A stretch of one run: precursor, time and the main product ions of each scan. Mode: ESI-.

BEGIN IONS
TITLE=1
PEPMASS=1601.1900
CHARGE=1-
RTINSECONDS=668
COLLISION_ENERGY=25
112.9850 42
281.2493 100
282.2520 28
290.0898 15
305.2501 37
307.2666 15
728.5623 36
729.5693 31
796.5891 30
797.5915 31
END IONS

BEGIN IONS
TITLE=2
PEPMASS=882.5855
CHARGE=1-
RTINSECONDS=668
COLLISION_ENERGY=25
112.9849 26
255.2335 33
279.2344 11
281.2494 30
305.2496 100
309.2811 38
333.2811 14
335.2978 7
359.2966 18
822.6047 63
END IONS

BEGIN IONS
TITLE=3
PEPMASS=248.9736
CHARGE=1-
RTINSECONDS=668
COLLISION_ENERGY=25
87.1056 1
105.1227 1
126.9822 1
248.9739 100
END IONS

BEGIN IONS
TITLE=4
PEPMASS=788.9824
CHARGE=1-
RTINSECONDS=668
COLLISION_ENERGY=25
253.2175 6
255.2337 8
281.2494 100
282.2528 9
446.3032 3
464.3153 7
728.5625 27
729.5660 7
END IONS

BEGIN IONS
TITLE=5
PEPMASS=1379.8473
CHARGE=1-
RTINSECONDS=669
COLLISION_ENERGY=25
101.0238 83
107.1271 40
113.0242 76
161.0455 100
281.2732 49
301.9514 57
385.3560 44
696.4298 46
789.9733 51
1333.8319 98
END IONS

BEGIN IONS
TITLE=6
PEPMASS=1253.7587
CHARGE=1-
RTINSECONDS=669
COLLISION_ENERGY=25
444.5182 17
444.7101 16
668.6916 19
710.4941 17
794.1025 19
1253.7605 100
END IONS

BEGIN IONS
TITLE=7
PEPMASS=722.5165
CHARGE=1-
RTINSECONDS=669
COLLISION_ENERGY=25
171.7970 7
259.2439 7
303.2338 100
436.2886 10
481.9338 7
516.7900 6
568.1149 7
722.5208 18
END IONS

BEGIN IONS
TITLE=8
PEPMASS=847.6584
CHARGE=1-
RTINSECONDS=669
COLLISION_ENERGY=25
168.0429 20
268.2368 12
281.2491 53
282.2526 62
283.2558 32
284.2586 8
295.2646 19
296.2695 30
297.2719 16
787.6212 100
END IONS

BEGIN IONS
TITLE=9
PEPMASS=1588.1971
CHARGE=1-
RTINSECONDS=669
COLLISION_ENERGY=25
267.2337 8
281.2496 100
295.2652 16
327.2334 10
464.3168 7
728.5626 24
754.5823 20
758.5709 16
774.5458 8
784.5904 22
END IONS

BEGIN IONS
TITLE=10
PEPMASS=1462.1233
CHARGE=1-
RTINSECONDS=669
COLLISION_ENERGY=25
140.0116 6
253.2177 27
255.2327 10
279.2337 86
281.2493 100
283.2658 34
301.8975 8
480.3128 6
716.5247 8
742.5435 64
END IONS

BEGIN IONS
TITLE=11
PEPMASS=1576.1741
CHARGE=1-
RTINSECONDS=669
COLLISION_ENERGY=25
112.9850 48
255.2332 84
281.2490 81
283.2426 40
305.2492 38
327.2336 100
328.2387 58
704.5612 39
775.5521 69
776.5559 41
END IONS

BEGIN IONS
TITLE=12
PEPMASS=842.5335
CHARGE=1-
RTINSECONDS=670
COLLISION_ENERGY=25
78.9581 9
168.0423 14
283.2435 39
305.2489 10
306.2531 9
327.2343 100
446.3066 9
464.3174 32
774.5469 60
782.6274 82
END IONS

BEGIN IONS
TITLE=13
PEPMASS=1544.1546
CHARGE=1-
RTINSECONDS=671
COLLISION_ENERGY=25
78.9578 6
229.1961 7
279.2338 15
281.2492 13
283.2420 38
307.2636 6
327.2341 100
331.2655 6
464.3177 25
774.5466 79
END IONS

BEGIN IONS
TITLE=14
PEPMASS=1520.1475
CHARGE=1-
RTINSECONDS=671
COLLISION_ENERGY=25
229.1965 6
283.2435 43
327.2341 100
328.2382 9
331.2653 6
446.3062 8
464.3163 25
774.5470 80
775.5509 9
776.5606 5
END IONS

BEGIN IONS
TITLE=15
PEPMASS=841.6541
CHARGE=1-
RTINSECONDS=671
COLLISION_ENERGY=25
78.9581 9
152.9958 3
168.0429 19
303.2333 9
304.2371 7
305.2490 14
306.2538 9
327.2361 3
754.5473 4
781.6230 100
END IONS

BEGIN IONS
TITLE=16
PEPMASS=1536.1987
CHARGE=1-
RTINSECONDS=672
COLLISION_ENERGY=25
255.2337 100
256.2378 5
281.2495 32
282.2533 6
492.3482 7
728.5634 3
729.5676 5
730.5784 94
731.5803 7
790.5956 4
END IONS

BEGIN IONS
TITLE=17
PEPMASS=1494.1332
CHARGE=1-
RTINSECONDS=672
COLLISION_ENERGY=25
229.1975 6
283.2434 39
305.2495 28
327.2342 100
331.2655 17
446.3065 9
464.3166 24
724.5354 9
750.5515 8
774.5470 86
END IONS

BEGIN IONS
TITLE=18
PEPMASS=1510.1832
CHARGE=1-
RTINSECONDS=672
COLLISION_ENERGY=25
255.2337 100
256.2371 3
281.2495 14
466.3329 5
492.3478 3
704.5634 47
705.5685 3
730.5785 50
764.5793 3
790.5960 3
END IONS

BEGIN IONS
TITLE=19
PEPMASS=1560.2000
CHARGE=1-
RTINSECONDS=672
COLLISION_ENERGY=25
255.2337 50
281.2496 100
282.2542 5
301.9502 6
327.2348 8
490.3320 7
492.3493 5
730.5771 46
754.5786 49
774.5479 4
END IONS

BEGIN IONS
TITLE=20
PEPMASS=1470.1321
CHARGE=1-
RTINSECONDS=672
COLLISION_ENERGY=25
301.9458 3
305.2496 100
306.2534 4
331.2649 14
418.2738 3
436.2845 13
724.5321 40
725.5367 2
750.5441 7
END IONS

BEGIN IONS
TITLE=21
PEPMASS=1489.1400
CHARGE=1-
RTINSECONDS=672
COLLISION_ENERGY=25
140.0112 5
279.2336 100
280.2370 27
281.2496 64
282.2527 19
283.2659 33
284.2698 7
307.2662 6
742.5419 39
743.5467 40
END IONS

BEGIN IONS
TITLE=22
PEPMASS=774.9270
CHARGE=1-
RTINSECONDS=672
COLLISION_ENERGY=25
140.0114 4
196.0375 4
229.1961 7
283.2441 47
284.2468 9
327.2341 100
328.2381 15
446.3061 11
464.3168 32
465.3222 4
END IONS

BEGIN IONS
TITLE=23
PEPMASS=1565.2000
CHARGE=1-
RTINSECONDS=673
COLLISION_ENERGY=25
255.2334 100
256.2371 22
267.2337 23
281.2498 91
282.2537 26
295.2648 21
730.5801 50
731.5844 40
758.5739 45
759.5775 37
END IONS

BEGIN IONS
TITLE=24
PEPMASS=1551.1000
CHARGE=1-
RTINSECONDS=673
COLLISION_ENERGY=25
255.2335 43
281.2510 47
283.2444 40
284.2477 22
327.2343 100
328.2364 43
331.2667 33
464.3176 27
774.5507 51
775.5458 42
END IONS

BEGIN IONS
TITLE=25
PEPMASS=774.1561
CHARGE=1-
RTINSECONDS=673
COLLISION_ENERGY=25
140.0116 4
177.1642 2
196.0374 3
229.1965 6
283.2441 45
327.2342 100
446.3062 10
464.3166 31
END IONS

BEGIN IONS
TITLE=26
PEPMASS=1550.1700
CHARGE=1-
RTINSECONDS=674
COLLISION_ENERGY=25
255.2337 77
281.2478 100
283.2445 35
327.2336 86
331.2661 29
730.5807 46
744.5620 60
750.5447 26
774.5468 64
775.5562 22
END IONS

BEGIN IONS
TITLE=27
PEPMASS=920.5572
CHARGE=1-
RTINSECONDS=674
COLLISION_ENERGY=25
85.2444 4
94.6476 4
124.4375 5
146.9609 33
156.7496 4
174.9557 100
216.2980 5
252.6907 4
275.4257 4
301.9471 9
END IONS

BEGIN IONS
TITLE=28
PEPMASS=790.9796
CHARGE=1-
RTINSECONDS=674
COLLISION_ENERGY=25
255.2337 100
256.2372 10
281.2495 78
282.2527 9
466.3303 5
474.3374 2
492.3485 7
730.5785 53
731.5828 20
END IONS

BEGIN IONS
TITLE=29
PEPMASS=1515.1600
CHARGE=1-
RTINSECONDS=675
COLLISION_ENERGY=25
279.2336 61
280.2374 16
281.2495 100
282.2520 37
307.2642 75
308.2690 23
345.9705 12
742.5446 18
768.5571 52
769.5589 47
END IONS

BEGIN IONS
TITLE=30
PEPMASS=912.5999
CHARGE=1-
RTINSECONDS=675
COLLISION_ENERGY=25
112.9848 100
119.0109 11
184.8154 11
426.5182 15
END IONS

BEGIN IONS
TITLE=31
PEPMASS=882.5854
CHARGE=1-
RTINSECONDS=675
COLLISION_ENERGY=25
112.9849 20
255.2337 22
281.2493 100
283.2656 16
305.2498 65
309.2810 22
331.2650 44
333.2810 80
359.2965 32
822.6055 94
END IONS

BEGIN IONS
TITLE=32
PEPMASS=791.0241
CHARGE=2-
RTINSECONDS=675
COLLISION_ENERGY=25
255.2337 81
256.2370 10
281.2495 95
282.2532 15
466.3304 9
492.3488 6
730.5786 100
731.5822 52
END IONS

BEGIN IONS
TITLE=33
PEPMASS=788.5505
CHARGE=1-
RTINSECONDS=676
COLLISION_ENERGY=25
253.2181 12
255.2336 11
281.2495 100
283.2658 5
355.2657 3
419.2581 3
446.3059 3
464.3166 7
701.5150 4
728.5632 41
END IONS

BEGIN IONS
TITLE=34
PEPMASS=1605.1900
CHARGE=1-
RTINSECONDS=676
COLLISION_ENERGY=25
100.3582 3
112.9849 100
158.2696 3
255.2343 9
261.9499 3
281.2494 9
282.2519 4
332.0710 3
731.5875 4
END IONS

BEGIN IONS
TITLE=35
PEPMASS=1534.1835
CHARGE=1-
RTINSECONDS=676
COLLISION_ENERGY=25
253.2170 11
255.2329 29
281.2492 100
283.2634 9
355.2657 6
464.3142 6
701.5100 6
728.5660 49
730.5781 45
788.5588 10
END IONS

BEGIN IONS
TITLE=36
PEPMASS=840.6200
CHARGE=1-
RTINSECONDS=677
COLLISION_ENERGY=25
152.9957 4
259.2442 7
283.2657 5
303.2338 100
305.2488 8
307.2650 24
419.2578 4
494.3633 13
753.5512 4
780.5939 51
END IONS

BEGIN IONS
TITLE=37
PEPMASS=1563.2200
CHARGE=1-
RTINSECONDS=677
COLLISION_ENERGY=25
255.2333 18
256.2372 5
281.2495 100
282.2528 29
492.3482 5
493.3505 3
730.5790 33
731.5824 29
756.5942 32
757.5974 34
END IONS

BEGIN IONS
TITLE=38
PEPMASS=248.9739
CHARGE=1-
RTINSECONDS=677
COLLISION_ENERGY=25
155.1942 1
248.9739 100
END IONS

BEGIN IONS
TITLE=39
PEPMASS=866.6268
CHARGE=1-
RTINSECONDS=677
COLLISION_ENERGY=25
152.9958 6
285.2603 6
301.9497 12
303.2338 45
329.2497 100
330.2548 6
331.2638 6
357.2818 70
494.3624 11
806.6097 98
END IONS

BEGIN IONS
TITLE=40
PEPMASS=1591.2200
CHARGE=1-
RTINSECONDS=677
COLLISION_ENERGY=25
255.2335 22
281.2493 100
282.2523 30
295.2638 22
357.2790 11
730.5766 35
731.5837 28
735.2772 6
784.5908 31
785.5891 36
END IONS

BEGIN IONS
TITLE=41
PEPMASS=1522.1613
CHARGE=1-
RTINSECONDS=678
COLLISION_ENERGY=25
281.2498 5
305.2489 11
327.2342 8
328.2368 4
331.2654 9
357.2812 100
436.2856 11
716.5592 4
750.5414 6
776.5621 54
END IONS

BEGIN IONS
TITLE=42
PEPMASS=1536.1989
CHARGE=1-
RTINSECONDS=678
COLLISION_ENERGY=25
253.2186 4
255.2338 25
281.2495 91
448.3222 3
466.3324 7
730.5787 100
731.5783 3
790.6033 5
END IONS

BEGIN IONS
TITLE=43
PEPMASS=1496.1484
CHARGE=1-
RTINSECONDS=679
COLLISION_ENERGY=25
281.2509 3
303.2344 30
305.2496 100
331.2653 13
357.2813 5
436.2853 4
462.3000 7
724.5310 5
750.5483 50
776.5686 4
END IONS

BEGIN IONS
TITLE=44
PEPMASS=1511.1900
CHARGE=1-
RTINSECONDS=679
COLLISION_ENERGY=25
255.2337 100
256.2365 33
281.2491 69
282.2542 28
303.2328 15
407.7716 12
704.5617 47
705.5702 47
730.5793 67
731.5780 63
END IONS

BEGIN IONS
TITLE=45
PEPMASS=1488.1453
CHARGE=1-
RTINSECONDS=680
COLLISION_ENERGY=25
255.2338 13
279.1997 6
279.2340 100
279.2682 7
281.2493 87
281.2826 6
283.2650 31
307.2654 43
480.3175 6
742.5416 81
END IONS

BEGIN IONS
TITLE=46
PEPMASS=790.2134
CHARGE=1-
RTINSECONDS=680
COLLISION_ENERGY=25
253.2183 8
255.2339 19
281.2495 100
448.3203 2
466.3318 8
730.5787 52
END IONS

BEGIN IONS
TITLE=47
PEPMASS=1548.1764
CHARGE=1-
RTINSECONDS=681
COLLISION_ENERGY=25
269.2491 5
281.2505 16
327.2349 11
357.2810 100
436.2879 9
462.3008 5
716.5612 5
742.5706 4
776.5602 39
802.5741 17
END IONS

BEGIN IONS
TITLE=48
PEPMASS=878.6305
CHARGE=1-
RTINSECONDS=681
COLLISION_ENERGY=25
103.0428 18
281.2500 20
283.2426 24
327.2368 90
356.1707 19
357.2817 76
818.6035 100
END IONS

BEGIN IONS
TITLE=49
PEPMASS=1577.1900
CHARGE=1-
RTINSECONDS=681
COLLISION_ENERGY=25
79.0926 13
121.9273 13
225.7468 14
255.2347 18
281.2489 100
282.2538 27
357.2813 29
730.5807 21
771.5634 17
1446.2719 16
END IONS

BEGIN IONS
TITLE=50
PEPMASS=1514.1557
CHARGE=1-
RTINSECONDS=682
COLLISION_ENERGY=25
255.2347 26
279.2033 11
279.2341 84
281.2491 99
283.2647 30
305.2493 15
307.2652 100
480.3143 9
742.5446 51
768.5563 50
END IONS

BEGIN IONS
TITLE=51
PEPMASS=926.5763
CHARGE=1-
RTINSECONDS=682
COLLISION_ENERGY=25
91.8714 8
112.9849 100
180.9735 14
416.0448 8
431.2036 8
END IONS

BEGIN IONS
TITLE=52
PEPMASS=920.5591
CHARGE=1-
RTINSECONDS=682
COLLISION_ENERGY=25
146.9610 31
155.1465 4
174.9558 100
298.1588 4
650.9011 5
END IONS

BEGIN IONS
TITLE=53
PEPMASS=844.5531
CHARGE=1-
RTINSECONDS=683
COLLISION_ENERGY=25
255.2337 36
267.2340 28
279.2337 32
281.2496 100
293.2495 26
295.2653 51
307.2651 14
321.2811 65
357.2822 20
784.5890 98
END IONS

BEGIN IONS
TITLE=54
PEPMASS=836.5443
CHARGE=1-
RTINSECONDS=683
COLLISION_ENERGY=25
255.2345 26
281.2494 100
283.2662 38
305.2490 73
307.2648 91
310.2167 8
419.2547 8
700.5318 16
730.5781 23
768.5581 58
END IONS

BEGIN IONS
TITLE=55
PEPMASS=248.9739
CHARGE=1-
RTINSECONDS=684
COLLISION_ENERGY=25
112.9852 1
156.8407 1
248.9739 100
END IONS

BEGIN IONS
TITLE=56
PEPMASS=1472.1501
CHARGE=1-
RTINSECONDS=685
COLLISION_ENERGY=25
255.2336 65
281.2494 100
282.2523 7
305.2513 7
306.2537 4
418.2749 4
436.2839 8
462.3029 4
700.5312 57
701.5359 7
END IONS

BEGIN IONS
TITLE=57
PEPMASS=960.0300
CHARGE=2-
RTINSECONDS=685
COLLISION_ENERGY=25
87.0079 34
100.0328 6
138.0558 8
142.0511 14
290.0891 69
291.0930 10
301.9496 7
892.6042 10
954.7601 6
960.0333 100
END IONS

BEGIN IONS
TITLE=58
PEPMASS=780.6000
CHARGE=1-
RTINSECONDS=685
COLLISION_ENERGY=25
255.2334 4
259.2437 7
270.2537 3
281.2492 10
297.2807 11
303.2339 100
305.2505 4
307.2650 18
494.3672 8
730.5789 5
END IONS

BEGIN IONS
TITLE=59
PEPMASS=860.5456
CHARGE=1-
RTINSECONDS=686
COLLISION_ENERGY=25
112.9848 44
281.2504 13
283.2652 57
285.2596 17
292.0261 10
322.2177 11
329.2501 100
413.7198 12
792.5599 50
800.6157 13
END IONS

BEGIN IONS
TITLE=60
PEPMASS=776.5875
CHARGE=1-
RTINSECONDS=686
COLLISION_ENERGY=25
255.2337 79
269.2496 85
283.2430 28
327.2343 52
329.2494 24
357.2814 100
436.2843 12
464.3177 11
466.3328 16
716.5624 57
END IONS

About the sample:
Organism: Homo sapiens
Acquired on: ABI Sciex 6600 TripleTOF
Study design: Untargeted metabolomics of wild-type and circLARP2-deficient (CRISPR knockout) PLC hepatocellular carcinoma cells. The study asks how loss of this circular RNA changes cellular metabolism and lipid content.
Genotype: circLARP2 knockout
Material: Cultured cells
Strain: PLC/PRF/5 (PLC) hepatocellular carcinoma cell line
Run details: chromatography: HILIC; ACQUITY UPLC BEH Amide (100 x 2.1mm,1.7um)
Data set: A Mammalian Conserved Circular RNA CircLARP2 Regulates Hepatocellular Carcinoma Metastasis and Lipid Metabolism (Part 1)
